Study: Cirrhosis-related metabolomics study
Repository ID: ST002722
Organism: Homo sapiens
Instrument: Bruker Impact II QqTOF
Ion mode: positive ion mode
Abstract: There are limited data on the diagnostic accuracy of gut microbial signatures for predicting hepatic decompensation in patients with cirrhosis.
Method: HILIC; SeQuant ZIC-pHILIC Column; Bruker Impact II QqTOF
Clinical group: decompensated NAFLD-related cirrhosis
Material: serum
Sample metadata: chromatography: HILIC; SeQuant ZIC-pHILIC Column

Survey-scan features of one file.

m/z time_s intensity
788.555 155 1.9e3
245.144 155 1.8e3
576.371 155 1.7e3
478.311 155 1.5e3
791.814 155 1.5e3
817.331 155 1.3e3
241.186 155 1.3e3
730.273 155 1.3e3
842.596 155 1.2e3
681.289 155 8.3e2
216.200 158 2.1e3
347.131 158 1.7e3
103.079 158 1.7e3
157.090 158 1.6e3
806.821 158 1.5e3
774.540 158 1.5e3
763.294 158 1.2e3
708.750 158 1.1e3
861.364 158 1.1e3
788.807 158 9.6e2
105.095 161 2.1e3
295.180 161 2.0e3
198.154 161 1.6e3
740.521 161 1.4e3
726.762 161 1.1e3
718.715 161 1.1e3
784.311 161 1.0e3
828.837 161 9.3e2
680.889 161 8.6e2
386.244 164 2.2e3
631.249 164 2.1e3
305.202 164 1.8e3
1000.116 164 1.5e3
285.129 164 1.2e3
842.849 164 1.2e3
720.008 164 1.2e3
802.828 164 1.1e3
167.111 164 1.1e3
857.365 164 8.7e2
342.218 167 1.9e3
730.323 167 1.5e3
865.112 167 1.1e3
701.247 167 9.6e2
820.839 167 9.3e2
719.312 167 8.9e2
105.073 170 2.0e3
742.414 170 1.7e3
281.166 170 1.6e3
795.320 170 1.4e3
712.910 170 1.3e3
777.309 170 1.0e3
849.855 170 9.6e2
608.141 170 9.3e2
883.125 170 8.5e2
135.105 173 2.4e3
177.117 173 2.3e3
788.565 173 1.3e3
253.149 173 1.3e3
704.106 173 1.1e3
319.136 173 1.1e3
669.279 173 9.6e2
836.593 173 9.6e2
810.570 173 9.5e2
905.615 173 9.0e2
912.645 173 7.3e2
800.426 176 1.6e3
502.313 176 1.3e3
185.122 176 1.3e3
880.601 176 1.2e3
809.828 176 1.2e3
712.009 176 9.3e2
605.316 176 9.0e2
737.772 176 8.8e2
944.610 176 8.7e2
814.442 176 7.4e2
965.634 176 7.4e2
728.398 179 1.7e3
107.075 179 1.4e3
591.297 179 1.3e3
647.283 179 1.2e3
739.531 179 1.1e3
709.909 179 1.0e3
876.616 179 8.9e2
724.320 179 7.5e2
277.170 182 2.3e3
241.150 182 1.5e3
742.136 182 1.4e3
329.156 182 1.3e3
753.542 182 1.2e3
803.323 182 1.1e3
137.064 182 1.1e3
797.965 182 1.0e3
736.124 182 1.0e3
330.162 182 9.7e2
981.651 182 9.7e2
194.086 182 9.6e2
806.377 182 8.3e2
768.151 182 6.5e2
132.106 185 1.4e3
774.551 185 1.3e3
814.582 185 9.8e2
675.083 185 9.7e2
712.714 185 9.6e2
839.841 185 9.0e2
825.086 185 8.3e2
871.870 185 8.0e2
548.381 185 7.6e2
748.780 185 6.6e2
482.354 188 2.2e3
198.154 188 1.8e3
704.498 188 1.6e3
575.379 188 1.5e3
752.281 188 9.7e2
864.862 188 9.0e2
465.329 188 8.1e2
733.125 188 8.0e2
770.298 188 8.0e2
359.228 191 2.0e3
762.946 191 1.2e3
698.703 191 1.1e3
701.699 191 1.1e3
159.070 191 1.0e3
835.835 191 1.0e3
692.693 191 8.0e2
752.537 191 7.7e2
191.169 194 1.5e3
271.249 194 1.3e3
780.162 194 1.1e3
850.350 194 9.4e2
781.550 194 8.9e2
803.075 194 8.2e2
839.098 194 8.1e2
400.262 194 8.0e2
682.486 194 7.7e2
631.456 194 6.8e2
745.729 194 6.5e2
715.911 197 1.4e3
829.592 197 9.0e2
854.353 197 8.4e2
810.824 197 7.2e2
782.759 197 7.1e2
820.581 197 6.4e2
753.737 199 1.4e3
704.307 199 1.4e3
193.102 199 1.2e3
1000.110 199 1.0e3
727.321 199 9.6e2
857.358 199 8.9e2
465.292 199 8.7e2
786.361 199 8.3e2
698.097 199 8.3e2
767.040 199 6.8e2
698.299 202 1.2e3
701.301 202 1.2e3
854.594 202 1.0e3
817.830 202 7.8e2
821.832 202 6.8e2
783.755 202 6.6e2
923.397 202 6.5e2
832.448 205 1.0e3
872.367 205 8.7e2
880.592 205 7.9e2
672.283 205 7.3e2
792.054 205 7.3e2
831.845 205 6.3e2
686.890 208 9.8e2
756.344 208 9.1e2
806.819 208 9.1e2
785.301 208 7.7e2
770.955 208 7.6e2
810.080 208 7.6e2
422.246 208 7.4e2
800.369 208 6.9e2
829.086 208 6.5e2
774.546 211 1.7e3
347.166 211 1.3e3
795.558 211 1.2e3
719.312 211 1.2e3
886.876 211 9.2e2
825.084 211 8.8e2
893.630 211 8.8e2
757.536 211 8.3e2
806.367 211 7.5e2
715.714 214 1.1e3
741.931 214 1.0e3
814.570 214 8.3e2
748.731 214 7.6e2
901.137 214 7.4e2
727.721 217 1.5e3
701.501 217 1.5e3
728.116 217 1.2e3
178.092 217 1.2e3
846.601 217 1.1e3
843.106 217 1.0e3
894.635 217 9.8e2
879.375 217 9.2e2
692.894 217 7.8e2
170.122 220 1.9e3
782.959 220 1.6e3
707.307 220 1.5e3
718.914 220 1.4e3
724.914 220 1.1e3
777.150 220 1.1e3
843.590 220 1.1e3
798.168 220 9.6e2
872.118 220 9.0e2
681.489 220 7.7e2
909.142 220 7.1e2
897.387 220 6.8e2
721.715 223 1.4e3
757.137 223 1.4e3
815.185 223 1.4e3
687.089 223 1.1e3
857.858 223 1.1e3
701.902 223 1.0e3
698.902 223 9.5e2
890.380 223 9.0e2
686.691 223 8.2e2
842.854 223 7.9e2
762.743 226 1.6e3
739.327 226 1.5e3
759.940 226 1.4e3
771.945 226 1.3e3
692.492 226 1.2e3
762.347 226 1.2e3
721.917 226 1.2e3
748.339 226 1.2e3
698.697 226 1.1e3
669.482 226 9.3e2
753.543 226 9.0e2
876.121 226 8.9e2
824.384 226 7.9e2
687.293 226 7.8e2
880.613 226 7.2e2
796.067 226 5.7e2
153.095 228 1.7e3
765.745 228 1.7e3
768.351 228 1.4e3
747.737 228 1.3e3
750.738 228 1.2e3
111.058 228 1.1e3
745.725 228 1.1e3
690.090 228 1.1e3
759.344 228 9.0e2
792.165 228 9.0e2
825.335 228 8.0e2
745.926 228 7.8e2
820.589 228 7.8e2
731.517 228 7.5e2
681.086 228 7.4e2
745.528 231 2.1e3
760.141 231 2.0e3
173.133 231 2.0e3
762.941 231 1.6e3
131.122 231 1.5e3
159.069 231 1.4e3
713.110 231 1.4e3
768.746 231 1.3e3
634.266 231 1.2e3
681.288 231 1.1e3
807.568 231 1.0e3
869.116 231 7.8e2
725.514 231 7.5e2
125.075 234 1.5e3
771.351 234 1.5e3
713.310 234 1.4e3
684.486 234 1.3e3
753.532 234 1.3e3
949.631 234 1.3e3
894.385 234 1.3e3
478.204 234 1.2e3
195.107 234 1.1e3
704.703 234 1.1e3
692.331 234 1.1e3
695.896 234 1.0e3
709.005 234 8.5e2
248.154 234 8.0e2
850.399 234 7.3e2
774.349 237 1.9e3
443.152 237 1.9e3
742.329 237 1.6e3
771.749 237 1.5e3
698.499 237 1.5e3
788.762 237 1.5e3
748.134 237 1.5e3
733.721 237 1.5e3
710.308 237 1.4e3
739.726 237 1.4e3
751.335 237 1.3e3
466.325 237 1.3e3
760.341 237 1.3e3
788.556 237 1.3e3
578.412 237 1.2e3
472.187 237 1.2e3
776.954 237 1.0e3
905.139 237 1.0e3
912.641 237 9.9e2
835.794 237 9.6e2
868.863 237 8.6e2
930.412 237 8.6e2
850.354 237 8.6e2
930.658 237 8.3e2
263.155 237 7.7e2
840.087 237 7.5e2
164.078 240 1.7e3
724.918 240 1.4e3
724.716 240 1.4e3
763.143 240 1.3e3
788.961 240 1.3e3
736.924 240 1.2e3
765.348 240 1.1e3
883.626 240 1.1e3
875.868 240 1.0e3
689.895 240 9.8e2
632.252 240 9.8e2
829.984 240 9.5e2
530.283 240 9.4e2
923.655 240 9.2e2
919.643 240 9.2e2
737.122 240 9.1e2
817.977 240 8.8e2
709.171 240 8.6e2
879.870 240 8.2e2
887.123 240 7.5e2
283.113 240 6.5e2
630.393 243 1.9e3
759.541 243 1.7e3
281.164 243 1.6e3
736.325 243 1.5e3
794.765 243 1.5e3
742.131 243 1.4e3
818.380 243 1.4e3
797.769 243 1.4e3
774.152 243 1.4e3
716.110 243 1.2e3
809.175 243 1.2e3
733.922 243 1.2e3
915.644 243 1.2e3
120.048 243 1.2e3
806.181 243 1.1e3
914.649 243 1.1e3
738.519 243 1.0e3
886.876 243 9.9e2
810.571 243 8.8e2
905.392 243 8.3e2
926.654 243 8.2e2
818.774 243 7.4e2
847.399 243 7.3e2
239.154 243 7.1e2
783.158 246 1.8e3
756.741 246 1.6e3
815.377 246 1.6e3
750.935 246 1.5e3
765.943 246 1.5e3
747.934 246 1.5e3
792.161 246 1.4e3
982.661 246 1.4e3
745.131 246 1.4e3
739.128 246 1.4e3
815.176 246 1.4e3
234.139 246 1.3e3
809.374 246 1.2e3
786.357 246 1.2e3
707.703 246 9.7e2
959.927 246 8.1e2
919.897 246 7.9e2
832.337 246 7.1e2
861.855 246 6.7e2
768.347 249 1.6e3
789.160 249 1.5e3
736.725 249 1.3e3
722.116 249 1.3e3
827.182 249 1.2e3
779.959 249 1.2e3
818.584 249 1.2e3
829.585 249 1.2e3
794.563 249 1.1e3
941.664 249 1.0e3
785.764 249 1.0e3
692.163 249 9.7e2
722.315 249 9.3e2
832.801 249 9.1e2
728.314 249 8.9e2
839.345 249 8.1e2
734.017 249 7.8e2
891.127 249 7.6e2
780.355 252 1.8e3
739.528 252 1.4e3
730.723 252 1.4e3
766.145 252 1.3e3
821.384 252 1.3e3
719.113 252 1.3e3
838.795 252 1.2e3
768.150 252 1.2e3
909.138 252 1.1e3
734.121 252 1.1e3
836.586 252 9.9e2
930.906 252 9.7e2
699.498 252 9.7e2
894.134 252 9.2e2
